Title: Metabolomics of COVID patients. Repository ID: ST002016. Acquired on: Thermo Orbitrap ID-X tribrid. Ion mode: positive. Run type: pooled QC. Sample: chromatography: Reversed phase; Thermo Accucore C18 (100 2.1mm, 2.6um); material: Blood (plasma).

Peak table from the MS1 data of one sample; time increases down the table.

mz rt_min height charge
160.060 4.71 1.4e6 -
181.061 4.71 9.1e5 -
270.155 4.71 7.2e5 -
291.084 4.71 3.0e5 -
359.007 4.71 2.5e5 -
198.044 4.71 2.3e5 -
245.099 4.71 2.2e5 -
227.175 4.71 2.2e5 -
235.117 4.71 1.9e5 -
412.196 4.71 1.6e5 -
136.073 4.72 9.8e5 -
294.096 4.72 7.6e5 -
145.050 4.72 4.0e5 -
298.097 4.72 3.8e5 -
267.018 4.73 4.0e5 -
115.075 4.73 1.9e5 -
244.663 4.74 9.1e5 2
293.107 4.74 8.5e5 -
235.099 4.74 7.8e5 -
114.094 4.74 4.0e5 -
262.119 4.74 1.8e5 -
287.124 4.75 3.4e5 -
461.988 4.75 1.7e5 -
257.055 4.75 1.5e5 -
205.047 4.75 1.4e5 -
234.007 4.76 3.8e5 -
354.012 4.76 3.3e5 -
342.155 4.76 3.1e5 -
394.891 4.76 1.5e5 -
158.118 4.77 1.7e5 -
293.116 4.77 1.6e5 -
414.053 4.78 4.3e5 -
426.212 4.79 9.2e5 1
235.086 4.79 7.0e5 -
281.113 4.79 3.3e5 -
102.091 4.79 2.4e5 -
237.099 4.79 1.7e5 -
122.060 4.79 1.5e5 -
177.082 4.79 1.5e5 -
218.081 4.80 7.8e5 1
228.069 4.80 2.3e5 -
235.086 4.81 5.8e5 -
356.010 4.81 1.5e5 -
160.060 4.82 1.4e6 -
231.120 4.82 2.1e5 -
197.067 4.83 2.5e5 -
196.060 4.84 1.7e5 -
464.083 4.84 1.7e5 -
100.076 4.85 1.2e6 -
301.140 4.88 3.4e5 -
430.164 4.88 2.3e5 -
254.175 4.89 2.4e5 -
372.023 4.89 1.5e5 -
434.217 4.90 1.0e6 1
235.085 4.90 5.9e5 -
467.177 4.90 2.1e5 -
146.081 4.90 1.9e5 -
289.090 4.91 1.3e6 1
100.076 4.91 1.2e6 -
206.085 4.91 1.5e5 -
271.181 4.92 2.3e5 -
284.134 4.92 2.2e5 -
267.107 4.92 1.7e5 -
158.096 4.93 2.7e5 -
310.022 4.93 1.6e5 -
84.961 4.93 1.5e5 -
279.686 4.94 2.7e5 -
420.202 4.94 2.2e5 -
564.186 4.95 2.5e5 -
250.180 4.95 2.3e5 -
316.176 4.96 6.6e5 1
266.139 4.96 5.4e5 1
134.045 4.97 4.0e5 -
580.095 4.97 2.0e5 -
100.076 4.98 1.1e6 -
428.223 4.98 1.7e5 -
198.058 4.99 2.8e5 -
294.096 5.00 8.0e5 -
146.060 5.00 2.0e5 -
159.076 5.01 1.4e6 -
293.108 5.01 1.0e6 -
176.055 5.02 4.2e5 -
177.090 5.02 2.6e5 -
178.090 5.03 1.6e6 -
192.105 5.03 1.2e6 1
175.079 5.03 1.2e6 1
115.075 5.03 2.2e5 -
293.088 5.04 1.3e6 -
100.076 5.04 1.0e6 -
235.085 5.04 7.7e5 -
88.039 5.04 3.8e5 -
203.066 5.04 1.5e5 -
372.023 5.04 1.5e5 -
330.166 5.06 2.0e5 -
258.170 5.08 5.0e5 -
231.120 5.08 4.4e5 -
209.138 5.08 3.2e5 -
166.050 5.08 2.0e5 -
222.068 5.08 1.6e5 -
173.536 5.08 1.5e5 -
88.039 5.09 3.3e5 -
138.055 5.09 1.7e5 -
205.082 5.10 1.5e6 -
483.939 5.11 3.4e5 3
281.113 5.11 2.7e5 -
166.026 5.12 1.7e6 -
300.101 5.12 5.5e5 -
159.076 5.14 1.3e6 -
144.081 5.14 4.0e5 -
296.214 5.14 3.5e5 -
245.099 5.14 3.1e5 -
294.096 5.15 7.7e5 -
87.081 5.15 1.6e5 -
235.085 5.16 6.3e5 -
195.149 5.16 1.5e5 -
287.161 5.18 2.6e5 2
235.101 5.19 8.7e5 -
294.096 5.19 7.3e5 -
159.076 5.20 1.6e6 -
208.072 5.21 3.1e5 -
326.151 5.21 3.0e5 -
214.155 5.21 1.9e5 -
486.187 5.22 1.6e5 -
233.113 5.23 4.8e5 -
294.096 5.24 6.9e5 -
235.086 5.25 8.1e5 -
190.071 5.25 3.0e5 -
145.097 5.25 1.8e5 -
106.037 5.26 4.1e5 -
292.143 5.26 1.9e5 -
160.080 5.26 1.6e5 -
316.083 5.27 2.8e5 -
177.091 5.27 2.2e5 -
95.049 5.28 6.2e5 -
109.065 5.28 3.0e5 -
250.039 5.28 2.5e5 -
173.961 5.28 1.5e5 -
202.047 5.29 1.6e6 1
294.096 5.29 6.8e5 -
94.041 5.29 6.1e5 -
116.071 5.29 5.2e5 -
77.039 5.29 2.5e5 -
100.076 5.29 8.8e5 -
264.018 5.29 7.3e5 1
218.013 5.29 3.2e5 -
162.055 5.29 2.2e5 -
218.085 5.29 1.8e5 -
132.066 5.30 1.0e6 -
444.186 5.30 4.1e5 1
236.023 5.30 1.8e5 -
510.103 5.30 1.5e5 -
406.233 5.30 1.5e5 -
294.096 5.31 7.7e5 -
235.107 5.31 1.6e5 -
119.082 5.32 6.8e5 -
387.201 5.32 3.8e5 2
177.091 5.32 1.9e5 -
245.186 5.33 4.5e5 -
293.076 5.33 1.7e5 -
161.064 5.34 2.9e5 -
86.060 5.34 2.8e5 -
175.533 5.34 2.0e5 -
500.267 5.34 1.6e5 3
321.131 5.35 4.0e5 -
328.233 5.35 2.5e5 -
174.055 5.35 1.9e5 -
156.102 5.35 1.5e5 -
258.170 5.36 3.0e5 -
367.127 5.36 2.2e5 -
254.059 5.36 1.7e5 -
293.116 5.37 2.4e5 -
114.091 5.38 5.9e5 -
237.007 5.38 2.6e5 -
416.112 5.38 1.5e5 -
192.032 5.39 1.8e5 -
335.110 5.40 2.5e5 -
166.528 5.40 2.4e5 -
179.091 5.40 2.2e5 -
197.128 5.41 6.0e5 1
342.212 5.41 2.2e5 -
74.060 5.41 1.9e5 -
335.102 5.41 1.9e5 -
360.202 5.41 1.5e5 -
84.081 5.42 5.6e5 -
131.086 5.42 2.2e5 -
228.134 5.42 1.9e5 -
168.054 5.42 1.6e5 -
135.080 5.42 1.7e5 -
230.033 5.42 1.6e5 -
212.023 5.43 2.5e5 -
244.049 5.43 2.0e5 -
82.065 5.43 1.6e5 -
258.029 5.44 8.2e5 -
84.081 5.44 7.6e5 -
70.065 5.44 1.9e5 -
73.275 5.45 4.0e5 -
156.066 5.45 2.0e5 -
235.099 5.46 9.3e5 -
115.075 5.46 3.0e5 -
100.076 5.47 8.9e5 -
